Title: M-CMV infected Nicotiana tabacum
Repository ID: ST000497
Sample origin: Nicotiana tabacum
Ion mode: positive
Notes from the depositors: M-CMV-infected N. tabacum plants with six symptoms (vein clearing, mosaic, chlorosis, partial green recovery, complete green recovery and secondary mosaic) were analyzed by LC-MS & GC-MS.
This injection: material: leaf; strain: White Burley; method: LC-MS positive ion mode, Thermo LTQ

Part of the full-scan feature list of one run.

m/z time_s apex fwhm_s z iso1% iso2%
535.4 331 1.8e4 2 - - -
428.2 331 1.7e4 3 - - -
810.6 331 1.6e4 8 - - -
960.8 331 1.6e4 1 - - -
919.0 331 1.6e4 3 - - -
951.8 331 1.5e4 5 1 62 -
946.5 331 1.4e4 2 - - -
709.8 331 1.4e4 3 - - -
751.9 331 1.3e4 5 1 56 -
160.4 331 1.1e4 7 - - -
872.9 331 1.1e4 8 - - -
425.6 331 1.0e4 9 - - -
367.5 332 6.0e4 19 - - -
672.4 332 5.6e4 4 1 34 -
318.3 332 4.3e4 5 - - -
546.4 332 2.9e4 2 - - -
715.5 332 2.7e4 3 - - -
328.3 332 2.3e4 5 - - -
851.8 332 2.3e4 14 - - -
733.8 332 1.7e4 3 1 67 -
923.9 332 1.6e4 12 - - -
507.6 332 1.3e4 2 - - -
875.9 332 1.3e4 9 - - -
433.5 332 1.2e4 3 - - -
591.7 332 1.2e4 3 - - -
998.5 332 1.1e4 3 - - -
805.8 332 1.1e4 8 - - -
375.4 332 4.9e4 2 - - -
671.7 332 4.8e4 2 - - -
691.7 332 4.1e4 3 1 53 -
371.4 332 2.6e4 3 - - -
647.0 332 2.4e4 5 - - -
376.4 332 2.4e4 2 - - -
850.7 332 2.2e4 7 - - -
916.3 332 2.2e4 4 - - -
686.8 332 2.1e4 9 - - -
458.4 332 1.9e4 2 - - -
842.4 332 1.8e4 6 - - -
590.5 332 1.8e4 3 - - -
502.5 332 1.8e4 3 - - -
